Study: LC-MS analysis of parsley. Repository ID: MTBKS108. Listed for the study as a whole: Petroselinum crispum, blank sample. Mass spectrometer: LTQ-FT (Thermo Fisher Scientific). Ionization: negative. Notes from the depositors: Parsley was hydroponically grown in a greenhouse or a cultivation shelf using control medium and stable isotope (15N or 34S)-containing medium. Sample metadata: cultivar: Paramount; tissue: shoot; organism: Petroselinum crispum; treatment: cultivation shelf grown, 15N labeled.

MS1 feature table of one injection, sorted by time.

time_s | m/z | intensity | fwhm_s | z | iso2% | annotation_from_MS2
696 | 716.6878 | 5.4e5 | 13 | 1 | 47 |
696 | 800.6494 | 4.0e5 | 15 | 1 | 74 |
696 | 380.8435 | 3.8e5 | 19 | 1 | 32 |
696 | 884.6108 | 3.6e5 | 15 | 1 | 67 |
696 | 968.5728 | 2.6e5 | 13 | 1 | 75 |
696 | 1054.5331 | 1.4e5 | 10 | 1 | 48 |
721 | 399.1896 | 1.9e5 | 12 | 1 | - |
723 | 387.1270 | 1.4e5 | 12 | 1 | - |
725 | 327.1060 | 9.8e5 | 11 | 1 | 2 |
725 | 277.0329 | 1.5e5 | 9 | - | - |
728 | 225.0614 | 2.0e5 | 19 | 1 | - |
728 | 387.1141 | 1.4e5 | 29 | - | - |
730 | 329.1217 | 7.5e5 | 14 | 1 | 2 |
730 | 489.1588 | 1.9e5 | 15 | 1 | - |
733 | 279.0485 | 1.9e5 | 18 | 1 | - |
735 | 227.0771 | 3.6e5 | 8 | 1 | 2 |
735 | 181.0719 | 1.5e5 | 18 | 1 | - |
738 | 227.0773 | 3.7e5 | 11 | 1 | 2 |
738 | 181.0712 | 2.4e5 | 16 | 1 | - |
741 | 389.1297 | 6.7e5 | 15 | 1 | - |
741 | 491.1744 | 2.6e5 | 24 | 1 | - |
741 | 441.1011 | 1.9e5 | 11 | 1 | - |
741 | 343.1243 | 1.6e5 | 10 | 1 | - |
745 | 549.1670 | 1.1e6 | 8 | 1 | 3 |
745 | 347.1193 | 5.6e5 | 14 | 1 | 2 |
745 | 651.2113 | 3.5e5 | 9 | 1 | 5 |
745 | 551.1828 | 1.5e5 | 8 | - | - |
745 | 503.1618 | 1.3e5 | 9 | 1 | - |
746 | 601.1385 | 3.3e5 | 13 | 1 | 6 |
746 | 509.1723 | 2.6e5 | 16 | 1 | - |
746 | 539.1383 | 2.0e5 | 10 | 1 | 27 |
748 | 245.0645 | 2.2e5 | 12 | 1 | - |
748 | 711.2197 | 2.0e5 | 14 | 1 | - |
749 | 911.2873 | 1.3e5 | 12 | 1 | - |
751 | 567.1535 | 5.5e6 | 13 | 1 | 2 |
751 | 669.2088 | 8.7e5 | 14 | 1 | 4 |
751 | 1071.3250 | 4.8e5 | 10 | 1 | 13 |
751 | 771.1577 | 1.5e5 | 13 | 1 | - |
751 | 1173.2741 | 1.3e5 | 10 | 1 | 19 |
753 | 407.1171 | 5.4e5 | 19 | 1 | - |
753 | 669.1026 | 4.8e5 | 15 | 1 | 6 |
753 | 243.0489 | 1.3e5 | 12 | - | - |
759 | 377.1066 | 2.3e5 | 15 | 1 | - |
759 | 479.1618 | 1.2e5 | 15 | 1 | - |
763 | 1253.4113 | 1.3e5 | 13 | 1 | 16 |
767 | 375.0909 | 2.4e5 | 10 | 1 | 3 |
769 | 507.0502 | 2.4e5 | 8 | 1 | 6 |
769 | 849.1667 | 2.3e5 | 8 | - | - |
771 | 507.1568 | 5.5e5 | 11 | 1 | 3 |
771 | 891.2841 | 2.4e5 | 9 | 1 | - |
771 | 909.2715 | 2.0e5 | 8 | 1 | - |
771 | 781.2025 | 1.5e5 | 8 | 1 | - |
773 | 747.2161 | 4.3e6 | 7 | 1 | 5 |
773 | 477.1462 | 7.6e5 | 17 | 1 | 2 |
773 | 1089.3361 | 2.6e5 | 9 | 1 | - |
778 | 405.1012 | 1.2e7 | 18 | 1 | 2 |
782 | 387.1139 | 5.7e6 | 20 | 1 | 1 |
782 | 683.2252 | 1.2e6 | 20 | 1 | 5 |
784 | 1025.3428 | 2.9e5 | 22 | 1 | - |
786 | 729.2294 | 1.2e7 | 20 | 1 | - |
786 | 341.1088 | 1.2e6 | 20 | 1 | - |
786 | 1071.3490 | 3.1e5 | 22 | 1 | 15 |
791 | 549.1674 | 9.3e5 | 33 | 1 | - |
791 | 191.0555 | 1.3e5 | 7 | - | - |
795 | 891.2841 | 2.0e5 | 13 | 1 | 11 |
797 | 875.2882 | 1.1e6 | 17 | 1 | 9 |
797 | 551.1832 | 2.9e5 | 15 | 1 | - |
799 | 533.1716 | 2.0e7 | 23 | 1 | 2 |
801 | 383.1190 | 8.8e6 | 7 | - | - |
802 | 695.2250 | 1.0e6 | 13 | 1 | 5 |
802 | 191.0562 | 7.2e5 | 8 | 1 | 2 |
802 | 1037.3429 | 2.2e5 | 11 | 1 | 15 |
802 | 781.2027 | 1.3e5 | 37 | 1 | - |
806 | 191.0561 | 9.4e5 | 19 | 1 | 2 |
806 | 1105.3096 | 2.0e5 | 21 | 1 | 18 |
808 | 383.1189 | 1.6e7 | 10 | 1 | 1 |
808 | 191.0555 | 8.7e5 | 12 | 1 | 2 |
810 | 763.1915 | 3.9e5 | 20 | 1 | 6 |
810 | 421.0753 | 2.6e5 | 20 | 1 | 8 |
816 | 191.0562 | 4.8e5 | 9 | - | - |
816 | 371.1194 | 4.0e5 | 13 | 1 | - |
817 | 521.1721 | 1.1e6 | 11 | 1 | 3 |
821 | 415.1091 | 4.8e5 | 13 | 1 | - |
821 | 447.1356 | 1.5e5 | 13 | 1 | - |
823 | 387.1142 | 3.7e5 | 11 | 1 | - |
827 | 401.1299 | 4.3e5 | 7 | - | - |
827 | 433.1199 | 1.5e5 | 7 | - | - |
827 | 609.1884 | 1.4e5 | 9 | 1 | - |
828 | 551.1822 | 4.3e6 | 9 | 1 | 2 |
828 | 209.0665 | 8.4e5 | 8 | - | - |
828 | 401.0935 | 6.7e5 | 8 | - | - |
828 | 799.2127 | 3.1e5 | 6 | - | - |
830 | 713.2354 | 7.3e5 | 6 | 1 | - |
830 | 385.0985 | 6.4e5 | 5 | - | - |
832 | 679.1933 | 3.7e5 | 7 | 1 | - |
832 | 603.1776 | 1.2e5 | 7 | 1 | 23 |
834 | 351.0566 | 7.6e5 | 8 | - | - |
834 | 619.1720 | 7.6e5 | 8 | 1 | 4 |
834 | 441.0882 | 4.0e5 | 8 | - | - |
834 | 337.0774 | 3.8e5 | 8 | 1 | - |
834 | 605.1932 | 3.6e5 | 10 | 1 | - |
834 | 795.2038 | 2.4e5 | 8 | - | - |
834 | 819.2038 | 2.1e5 | 8 | 1 | - |
834 | 781.2243 | 2.1e5 | 8 | - | - |
834 | 175.0243 | 1.8e5 | 8 | 1 | - |
834 | 643.1720 | 1.7e5 | 10 | - | - |
834 | 527.0729 | 1.6e5 | 6 | - | - |
834 | 845.1121 | 1.3e5 | 8 | - | - |
834 | 513.1094 | 1.2e5 | 6 | - | - |
835 | 309.0461 | 3.5e5 | 12 | 1 | - |
835 | 617.1267 | 1.5e5 | 10 | 1 | 12 |
835 | 471.1352 | 1.3e5 | 8 | 1 | - |
837 | 485.0995 | 4.1e5 | 8 | 1 | 6 |
837 | 619.1418 | 3.2e5 | 7 | 1 | 7 |
837 | 309.0673 | 2.6e5 | 10 | 1 | - |
839 | 559.1511 | 4.0e5 | 7 | 1 | - |
840 | 517.1405 | 2.6e5 | 14 | 1 | 3 |
845 | 475.1300 | 4.9e5 | 19 | 1 | 3 |
855 | 379.0516 | 2.1e5 | 22 | 1 | 2 |
859 | 407.0463 | 1.1e6 | 13 | 1 | 2 |
859 | 203.0191 | 2.3e5 | 17 | 1 | 2 |
859 | 649.0290 | 1.3e5 | 13 | 1 | 5 |
862 | 445.0022 | 3.3e5 | 15 | 1 | 6 |
862 | 203.0198 | 2.5e5 | 17 | 1 | 2 |
862 | 787.1177 | 1.5e5 | 20 | 1 | 7 |
864 | 545.1352 | 1.0e6 | 22 | 1 | 3 |
890 | 533.1355 | 2.3e5 | 51 | 1 | 4 |
890 | 650.9846 | 1.8e5 | 49 | - | - |
890 | 763.1178 | 1.2e5 | 47 | 1 | 6 |
900 | 421.0022 | 4.1e5 | 49 | - | - |
900 | 191.0198 | 1.7e5 | 38 | 1 | - |
902 | 191.0191 | 1.7e5 | 36 | 1 | 2 |
910 | 253.0927 | 3.8e5 | 10 | 1 | - |
924 | 253.0927 | 5.3e5 | 14 | 1 | 2 |
933 | 253.0927 | 5.5e5 | 29 | - | - |
966 | 475.1299 | 2.1e5 | 96 | 1 | 3 |
1205 | 605.1932 | 1.4e5 | 8 | 1 | - |
1205 | 337.0774 | 1.3e5 | 8 | - | - |
1207 | 619.1421 | 2.8e5 | 8 | - | - |
1207 | 619.1721 | 1.5e5 | 8 | 1 | - |
1208 | 501.0942 | 3.9e5 | 8 | 1 | 4 |
1211 | 191.0191 | 1.4e5 | 11 | 1 | - |
1211 | 191.0198 | 1.2e5 | 11 | 1 | - |
1243 | 617.1262 | 1.8e5 | 15 | 1 | 8 | C19H31N4O15P2-
1258 | 383.1193 | 2.5e5 | 15 | 1 | 3 |
1258 | 723.2556 | 2.4e5 | 17 | 1 | 6 |
1271 | 385.1346 | 1.7e6 | 69 | 1 | 1 |
1271 | 253.0926 | 1.4e6 | 19 | 1 | 1 |
1275 | 339.1295 | 4.0e5 | 69 | 1 | 2 |
1287 | 253.0927 | 6.7e5 | 23 | - | - |
1307 | 253.0928 | 1.9e5 | 51 | - | - |
1364 | 457.1558 | 1.7e5 | 44 | 1 | 2 |
1386 | 415.1453 | 1.8e5 | 15 | 1 | 2 |
1394 | 297.1188 | 1.3e5 | 12 | 1 | 1 |
1421 | 415.1451 | 6.0e5 | 12 | 1 | 1 |
1421 | 517.1771 | 1.2e5 | 12 | 1 | 2 |
1423 | 487.1664 | 2.9e5 | 17 | 1 | 2 |
1484 | 647.2034 | 1.3e5 | 11 | 1 | 5 |
1486 | 541.0974 | 1.9e5 | 26 | 1 | 8 |
1492 | 727.2293 | 2.2e5 | 12 | 1 | 6 |
1494 | 385.1346 | 7.3e6 | 14 | 1 | 1 |
1494 | 339.1293 | 1.9e6 | 14 | 1 | 1 |
1494 | 473.1511 | 2.1e5 | 14 | 1 | 3 |
1495 | 455.1403 | 8.2e5 | 14 | 1 | 2 |
1495 | 725.2715 | 1.8e5 | 10 | 1 | 5 |
1500 | 661.1830 | 2.8e5 | 12 | 1 | 5 |
1522 | 397.1347 | 2.3e5 | 29 | 1 | 2 |
1567 | 541.0973 | 2.5e5 | 11 | 1 | 7 |
1567 | 295.1032 | 1.9e5 | 13 | 1 | 2 |
1574 | 397.1347 | 2.8e5 | 11 | 1 | 2 |
1604 | 267.1082 | 7.8e5 | 21 | 1 | 1 |
1634 | 267.1085 | 1.3e5 | 35 | - | - |
1634 | 911.2882 | 1.3e5 | 14 | 1 | 10 |
1636 | 455.1401 | 5.5e5 | 19 | 1 | 2 |
1636 | 411.1505 | 1.6e5 | 19 | 1 | 2 |
1665 | 423.0601 | 1.9e5 | 19 | 1 | 5 |
1667 | 809.2922 | 6.5e5 | 11 | 1 | 7 |
1667 | 647.2398 | 6.0e5 | 13 | 1 | 4 |
1669 | 455.1405 | 2.3e5 | 13 | 1 | 2 |
1687 | 399.1502 | 8.6e6 | 15 | 1 | 1 |
1687 | 353.1449 | 2.1e6 | 15 | 1 | 1 |
1687 | 471.1717 | 6.5e5 | 17 | 1 | 3 |
1687 | 487.1668 | 1.9e5 | 17 | 1 | - |
1711 | 423.0603 | 1.7e5 | 14 | 1 | 3 |
1713 | 677.2517 | 1.3e5 | 12 | 1 | 5 |
1716 | 593.1728 | 3.4e5 | 17 | 1 | 3 |
1718 | 249.0980 | 5.2e5 | 14 | 1 | 1 |
1718 | 653.2302 | 4.8e5 | 17 | 1 | 9 |
1718 | 727.2312 | 2.3e5 | 19 | 1 | 5 |
1720 | 587.1822 | 1.3e7 | 14 | 1 | 5 |
1720 | 249.0980 | 5.3e5 | 14 | 1 | 1 |
1720 | 293.0878 | 3.7e5 | 17 | - | - |
1720 | 625.1399 | 1.4e5 | 17 | 1 | 6 |
1720 | 295.1037 | 1.3e5 | 19 | 1 | 2 |
1720 | 657.2625 | 1.2e5 | 14 | 1 | - |
1744 | 593.1725 | 2.7e5 | 12 | 1 | 3 |
1744 | 609.2039 | 1.7e5 | 15 | 1 | 4 |
1747 | 587.1824 | 5.7e6 | 14 | 1 | 5 |
1747 | 249.0980 | 2.9e5 | 12 | 1 | - |
1747 | 293.0878 | 2.3e5 | 14 | - | - |
